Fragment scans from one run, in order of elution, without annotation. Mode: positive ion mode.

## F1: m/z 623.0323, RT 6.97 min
269.936 65
287.947 70
288.939 55
289.938 87
290.926 57
291.938 94
329.961 67
331.954 126
333.943 76
351.950 89
352.941 59
354.939 60
373.962 56
393.968 368
395.970 55
411.981 74
413.974 253
414.963 65
415.975 158
455.988 212
457.993 78
475.996 229
477.991 511
478.988 61
540.007 996
541.004 160
558.012 316
623.034 999

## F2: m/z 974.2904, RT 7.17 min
109.094 46
135.003 70
184.071 140
335.186 51
349.191 68
353.163 42
353.263 999
354.257 164
519.181 46
643.885 42
644.009 452
645.010 78

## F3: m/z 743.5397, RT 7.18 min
135.004 52
171.031 51
184.038 76
184.073 999
185.072 65
203.000 66
207.064 51
208.898 68
276.854 55
301.121 142
301.153 80
302.144 135
309.330 53
349.209 286
350.202 96
353.259 64
387.191 50
413.222 146
413.268 788
414.235 75
414.270 255
415.301 51
647.456 54

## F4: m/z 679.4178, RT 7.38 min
135.003 51
184.071 107
184.127 29
185.071 25
200.959 29
253.058 21
270.949 21
270.975 47
301.159 21
350.239 22
411.352 21
535.704 27
677.361 58
679.413 999

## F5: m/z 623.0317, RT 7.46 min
168.000 65
204.970 53
245.934 52
267.941 46
287.946 68
289.942 80
290.927 48
329.960 80
331.957 141
349.962 51
351.960 96
353.962 61
371.961 65
393.968 200
395.968 86
413.979 216
415.950 103
416.973 60
455.990 170
457.954 46
457.991 53
475.991 267
477.984 308
478.991 78
540.003 999
541.011 118
558.019 305
623.033 938

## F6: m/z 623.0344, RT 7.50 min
245.940 56
247.935 46
269.942 67
287.949 56
289.942 78
291.940 50
311.942 54
331.952 132
351.942 65
352.950 55
353.948 62
373.968 43
391.977 48
393.969 244
413.974 137
415.966 154
416.949 49
455.988 220
457.987 50
475.998 197
477.985 394
478.984 78
540.003 999
541.013 122
557.951 61
558.012 290
559.020 55
623.034 903

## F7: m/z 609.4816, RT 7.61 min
124.067 53
135.003 148
184.069 110
200.914 57
200.950 80
259.098 51
281.048 57
327.223 999
328.228 270
329.236 72
607.383 82

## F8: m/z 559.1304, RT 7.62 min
134.978 20
135.006 40
158.960 40
167.122 27
225.044 21
226.955 18
256.260 20
559.131 999

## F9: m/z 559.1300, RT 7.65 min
134.999 7
223.065 14
224.068 5
225.050 12
226.057 9
227.008 6
227.038 14
285.019 9
286.008 8
287.008 10
299.055 12
300.055 8
301.062 15
305.018 7
355.061 8
357.063 8
358.051 7
359.052 5
559.129 999

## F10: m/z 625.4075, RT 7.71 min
107.087 21
121.096 20
125.989 19
199.022 65
204.974 19
217.032 131
218.043 23
291.943 21
331.954 26
333.944 22
351.953 20
393.970 41
413.971 64
415.966 46
449.371 95
450.377 29
455.981 27
457.984 21
475.999 30
477.986 68
540.005 168
541.008 36
558.005 78
559.017 38
621.851 22
622.029 999
623.030 328
625.407 28

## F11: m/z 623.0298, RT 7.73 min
125.994 63
269.940 75
287.932 56
287.954 70
289.941 120
309.951 60
311.947 64
329.959 56
331.952 170
333.950 78
351.961 194
352.951 62
373.969 71
393.969 262
413.976 180
415.969 189
416.965 81
449.370 108
455.915 70
455.982 263
475.991 304
477.988 452
478.988 64
540.006 999
541.015 135
557.958 61
558.016 332
623.030 897

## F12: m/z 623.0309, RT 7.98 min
184.071 54
204.974 51
206.969 42
269.935 43
287.947 59
288.927 44
289.942 59
291.945 69
329.958 55
331.954 87
333.953 43
351.965 73
373.961 69
393.967 197
395.961 86
413.972 146
414.973 43
415.971 139
416.953 60
455.983 126
457.978 71
475.995 322
477.988 422
478.971 68
540.008 999
541.011 92
558.018 196
623.031 801

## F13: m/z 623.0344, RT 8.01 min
125.993 74
248.983 72
268.992 74
289.940 93
291.942 99
292.933 52
329.959 76
331.955 192
349.973 60
351.958 112
352.939 67
353.959 58
373.970 54
393.970 205
413.973 162
415.974 216
435.968 58
455.989 173
457.993 79
475.938 70
476.002 280
477.988 364
478.981 117
493.988 53
540.006 900
541.007 85
558.008 285
623.032 999

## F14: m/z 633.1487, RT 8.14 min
357.071 7
633.149 999

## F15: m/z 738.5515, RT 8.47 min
134.990 41
147.001 34
158.100 29
158.957 44
164.016 27
184.074 151
200.954 121
218.923 30
223.194 30
226.957 44
244.974 32
260.912 28
260.935 28
270.975 91
286.969 36
354.941 38
401.917 28
514.889 38
576.526 37
596.468 28
597.495 60
738.549 999

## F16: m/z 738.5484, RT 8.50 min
134.986 58
135.006 88
145.999 46
158.966 149
184.069 173
184.886 48
185.065 47
200.943 74
216.926 71
226.957 90
270.978 94
272.025 44
310.922 45
399.855 45
406.910 51
504.883 54
597.492 62
598.494 48
738.554 999

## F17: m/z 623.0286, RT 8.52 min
135.003 69
200.953 69
216.921 73
226.948 75
248.975 74
269.935 83
290.929 87
291.936 98
331.954 200
333.938 100
351.960 126
353.964 131
393.970 310
413.978 200
415.973 173
416.978 67
433.990 72
455.945 85
455.992 280
456.986 75
457.953 96
457.981 83
475.997 291
477.993 624
540.006 960
541.010 99
558.012 379
623.028 999

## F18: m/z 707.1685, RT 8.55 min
707.169 999

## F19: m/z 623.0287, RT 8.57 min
216.926 149
226.979 60
245.936 68
270.974 57
274.938 71
287.950 68
311.946 124
331.955 181
333.888 64
333.942 55
351.962 176
373.937 55
373.967 56
393.972 182
413.972 201
415.966 185
455.991 146
457.979 78
458.969 55
475.987 292
477.996 468
539.932 116
540.006 999
541.010 156
558.021 269
559.024 64
601.981 60
623.033 867

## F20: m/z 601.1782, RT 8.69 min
135.005 133
158.959 98
173.978 42
184.887 46
190.920 75
200.950 332
226.955 129
260.944 44
270.981 115
282.284 48
302.050 47
311.294 50
313.326 48
338.947 44
598.599 77
601.174 999

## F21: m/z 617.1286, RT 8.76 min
134.969 63
135.003 49
158.967 72
174.970 52
200.952 44
216.918 58
226.952 99
238.929 50
284.825 44
296.903 67
475.986 42
538.842 42
539.934 48
617.125 999

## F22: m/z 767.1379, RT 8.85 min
111.119 19
131.083 18
146.983 19
158.964 24
161.131 22
164.007 26
174.957 17
184.074 205
200.951 39
201.165 37
216.920 23
226.949 79
232.912 24
244.977 16
247.245 16
265.257 33
286.965 16
328.260 21
329.251 17
339.287 105
340.296 31
380.963 17
623.396 20
623.505 183
624.510 64
625.508 19
709.512 15
767.136 999

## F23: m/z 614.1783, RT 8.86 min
135.004 72
149.042 53
226.927 57
226.952 97
270.978 86
271.961 50
284.821 52
299.056 51
406.863 47
614.183 999

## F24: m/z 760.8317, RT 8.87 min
95.078 31
120.966 47
121.106 31
132.991 36
135.002 41
146.971 42
158.960 48
164.014 76
184.073 999
185.089 53
200.951 95
216.883 33
216.923 240
218.911 42
226.951 287
232.897 37
252.880 45
270.981 30
310.914 48
331.014 31
336.917 41
339.281 84
352.912 38
362.926 43
488.919 35
619.473 85
623.496 138
652.733 31

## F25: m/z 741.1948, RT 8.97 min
149.045 61
167.055 370
200.951 198
225.041 292
226.956 56
239.090 323
240.094 94
264.267 112
281.052 103
285.003 58
286.016 70
299.061 999
300.060 257
301.061 88
336.918 70
344.974 117
355.077 108
357.076 54
358.947 59
359.021 396
359.994 66
360.032 123
361.023 118
415.037 152
416.034 105
417.031 69
429.097 70
503.119 53

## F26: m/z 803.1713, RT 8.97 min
136.999 31
146.967 48
146.985 38
158.968 52
184.074 999
200.951 97
211.027 27
226.952 170
270.987 52
285.020 31
326.891 39
336.943 37
359.015 28
359.056 259
360.053 59
378.909 27
392.875 33
467.103 264
468.114 90
469.092 72
541.117 296
542.042 32
542.127 190
543.094 78
545.135 30
615.153 26
617.460 27
619.472 29

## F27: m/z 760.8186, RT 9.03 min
119.080 43
135.005 64
158.954 140
164.007 119
184.074 999
185.079 83
200.945 255
201.159 48
216.923 275
218.919 105
226.951 722
285.924 53
286.965 131
294.939 57
336.920 45
339.285 106
352.890 136
362.914 58
420.895 101
422.891 53
490.923 44
599.491 72
621.454 85
622.477 57
623.507 74
642.836 47
758.361 53
758.469 144

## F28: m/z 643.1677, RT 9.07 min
135.003 47
163.040 34
174.951 39
200.944 126
216.926 120
226.950 133
234.933 39
242.842 53
270.966 69
272.030 48
283.271 31
296.897 34
304.940 44
336.928 51
576.481 51
643.166 999

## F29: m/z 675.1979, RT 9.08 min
135.008 18
158.968 30
184.047 13
184.075 19
184.889 18
200.952 413
201.956 14
202.956 15
218.916 31
223.063 14
226.946 44
232.902 14
239.022 12
265.929 12
268.947 13
270.979 22
290.008 14
336.926 50
355.066 17
362.025 13
376.074 15
404.913 28
472.918 14
673.490 15
675.193 999

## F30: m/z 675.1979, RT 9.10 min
135.000 63
158.957 16
184.075 56
200.951 396
216.894 16
216.923 31
218.922 27
226.946 48
244.970 16
249.058 14
270.969 34
301.206 14
336.923 71
338.956 15
351.134 17
357.047 15
357.074 17
368.927 16
381.212 14
404.921 31
534.750 16
560.819 17
675.196 999

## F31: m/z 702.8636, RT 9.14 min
158.965 327
161.024 37
176.066 54
184.069 468
184.866 36
184.887 78
185.077 47
200.945 133
216.920 56
226.900 96
226.951 999
227.957 53
234.932 37
252.870 47
270.970 92
294.874 37
294.942 106
296.915 38
336.915 39
362.910 107
364.896 44
394.851 40
453.162 39
569.828 39

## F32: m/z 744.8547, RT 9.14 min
100.111 44
135.002 183
156.924 45
172.960 50
184.063 143
200.888 45
200.953 999
218.918 55
226.954 181
227.951 43
242.942 53
244.966 57
264.264 44
270.977 196
289.013 44
294.943 49
316.316 45
336.926 231
338.959 67
340.273 44
360.324 53
378.877 44
404.908 67
417.032 48
464.221 50
472.890 51
601.520 76
718.848 44

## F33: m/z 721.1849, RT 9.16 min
135.001 108
158.956 50
162.052 37
174.953 60
175.035 61
184.080 43
184.890 47
200.912 38
200.953 204
216.917 46
226.954 211
228.943 37
242.937 66
244.978 196
267.032 34
272.971 38
310.932 160
314.942 41
320.875 39
326.882 49
336.918 34
359.253 44
378.904 45
380.908 36
514.889 38
542.494 84
721.185 999

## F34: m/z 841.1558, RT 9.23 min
135.005 12
146.980 11
158.964 12
167.050 9
168.055 8
169.054 11
184.066 17
200.950 17
216.924 7
225.047 9
226.952 121
227.953 7
232.907 7
239.086 8
270.976 11
294.944 14
336.921 14
355.048 8
356.076 8
362.925 29
416.026 7
418.958 8
418.992 8
430.906 16
437.018 7
776.522 7
839.239 8
841.154 999

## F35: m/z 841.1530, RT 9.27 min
158.963 16
167.050 14
184.074 15
200.952 40
216.925 32
226.948 309
262.911 11
285.014 12
294.939 44
296.920 14
336.928 19
352.866 16
362.921 77
368.899 14
374.084 16
430.912 45
477.004 13
489.016 12
495.004 16
498.890 14
529.337 12
593.450 13
599.523 12
776.511 15
777.543 12
823.178 13
839.575 13
841.154 999

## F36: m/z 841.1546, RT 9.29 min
135.000 8
158.965 12
167.056 14
184.076 17
200.951 27
216.915 8
224.062 6
226.951 110
270.969 8
294.939 10
300.887 6
310.910 6
336.911 7
362.827 5
362.922 32
363.922 5
420.981 7
430.902 23
490.054 8
491.041 6
498.870 7
498.896 7
540.873 6
776.522 7
823.149 6
825.150 9
838.637 7
841.154 999

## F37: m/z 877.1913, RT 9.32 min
137.006 28
200.950 60
211.022 80
226.946 32
285.026 37
336.917 26
359.054 379
360.048 104
361.047 64
433.071 378
434.079 110
435.070 75
437.064 27
466.983 32
467.102 493
468.100 181
469.023 26
469.095 80
540.988 35
541.120 999
542.119 595
543.122 332
544.061 31
544.123 98
615.138 115
616.148 59
617.115 40
618.143 33

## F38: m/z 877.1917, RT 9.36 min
135.002 166
137.001 101
158.953 79
200.953 381
211.017 123
216.920 198
226.950 230
244.981 98
270.976 134
336.923 245
359.052 378
360.036 114
404.921 103
433.069 429
434.077 208
435.066 84
467.045 96
467.101 561
468.101 198
469.109 87
541.124 999
542.116 425
543.119 318
544.127 126
577.531 84
615.125 151
616.155 96
617.149 79

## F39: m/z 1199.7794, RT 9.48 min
261.198 12
420.892 13
563.229 9
618.843 9
729.283 8
790.824 9
899.494 9
1197.586 11
1197.665 24
1197.765 28
1199.775 999

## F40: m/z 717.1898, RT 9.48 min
135.005 37
158.964 39
216.925 52
223.063 67
225.043 100
226.963 48
299.045 40
301.061 66
305.018 45
310.889 35
310.931 63
343.009 50
357.067 41
717.192 999

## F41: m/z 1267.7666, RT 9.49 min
200.950 66
294.948 48
714.994 52
896.797 48
1199.547 54
1199.655 226
1199.783 999
1200.776 659
1201.541 44
1201.668 85
1201.793 271
1202.815 120

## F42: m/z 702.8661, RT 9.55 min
158.934 49
158.964 219
159.971 26
184.033 46
184.073 283
200.944 50
226.883 35
226.951 999
244.968 31
294.861 27
294.923 23
295.959 28
314.999 26
362.930 67
377.263 23
434.871 24
569.377 24
634.146 25
645.374 128
646.242 23
646.358 34

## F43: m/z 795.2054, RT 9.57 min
146.969 35
158.964 146
176.073 61
183.013 37
184.071 45
200.958 50
216.920 71
218.917 53
225.035 34
226.917 83
226.952 362
238.084 88
260.955 41
262.251 45
270.946 43
270.977 132
280.265 39
284.916 35
284.994 42
352.899 66
356.057 44
362.938 47
371.105 34
378.926 34
390.964 37
452.821 35
726.501 45
795.213 999

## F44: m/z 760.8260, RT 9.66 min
125.114 75
135.003 191
158.962 104
184.073 278
200.951 219
216.925 627
218.923 137
223.056 133
224.065 84
226.951 999
227.003 58
228.956 121
229.016 67
239.096 51
270.980 125
284.919 57
285.008 53
294.940 73
299.057 85
336.938 73
338.902 54
352.896 153
353.928 54
354.906 72
356.062 72
362.917 93
362.947 83
430.909 82

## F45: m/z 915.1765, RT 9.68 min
135.001 31
158.962 84
200.951 144
216.924 57
225.052 24
226.951 313
243.936 34
244.959 32
270.976 40
271.991 34
336.902 40
336.932 52
352.886 23
362.916 37
368.888 24
368.917 26
376.333 28
378.916 25
404.915 39
430.908 27
490.058 21
500.836 28
504.874 21
572.846 38
574.899 30
912.208 26
913.182 27
915.172 999

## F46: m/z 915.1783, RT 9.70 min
135.003 40
158.968 29
200.927 16
200.953 45
216.925 30
226.950 78
244.976 20
269.959 17
270.979 41
300.977 17
310.923 16
336.923 21
352.874 21
352.906 15
354.944 19
355.078 15
362.925 16
368.880 23
368.926 18
404.908 16
448.944 23
488.862 22
571.918 16
572.762 16
594.474 15
776.516 17
847.492 15
915.173 999

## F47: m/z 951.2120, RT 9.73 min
158.964 48
200.952 113
216.920 46
226.952 115
270.976 93
285.040 54
326.056 56
336.928 59
359.024 58
359.054 89
433.069 410
434.068 102
435.066 54
467.096 338
468.101 154
469.096 75
474.945 68
507.085 152
508.096 73
541.030 93
541.122 999
542.119 545
543.116 268
544.124 116
615.115 122
615.140 162
616.140 173
617.128 75

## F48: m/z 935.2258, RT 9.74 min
200.948 16
216.923 14
226.912 12
226.951 80
270.977 10
866.652 45
867.660 33
930.207 32
931.228 784
931.936 25
932.228 999
933.034 34
933.228 741
935.228 113

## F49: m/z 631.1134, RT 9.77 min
135.004 179
158.938 121
158.967 335
176.063 108
200.953 75
216.909 73
226.950 999
291.908 53
294.946 49
362.931 63
430.910 54
628.165 66
629.143 52
631.123 240

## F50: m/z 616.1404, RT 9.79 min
158.964 71
167.053 204
168.055 68
169.051 70
216.920 83
218.926 83
239.095 158
240.098 83
241.093 113
242.093 59
284.974 87
286.000 92
287.005 136
299.068 125
300.058 83
301.050 122
302.064 135
303.018 84
305.209 59
333.240 69
345.983 53
355.082 71
356.067 121
357.068 220
358.065 152
359.059 96
375.081 77
616.140 999

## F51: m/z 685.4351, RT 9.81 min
685.435 999

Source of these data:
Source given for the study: animalia
MS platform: maXis
Preparation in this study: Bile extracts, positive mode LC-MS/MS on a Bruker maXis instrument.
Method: positive mode LC-MS/MS, maXis
Material: bile
Data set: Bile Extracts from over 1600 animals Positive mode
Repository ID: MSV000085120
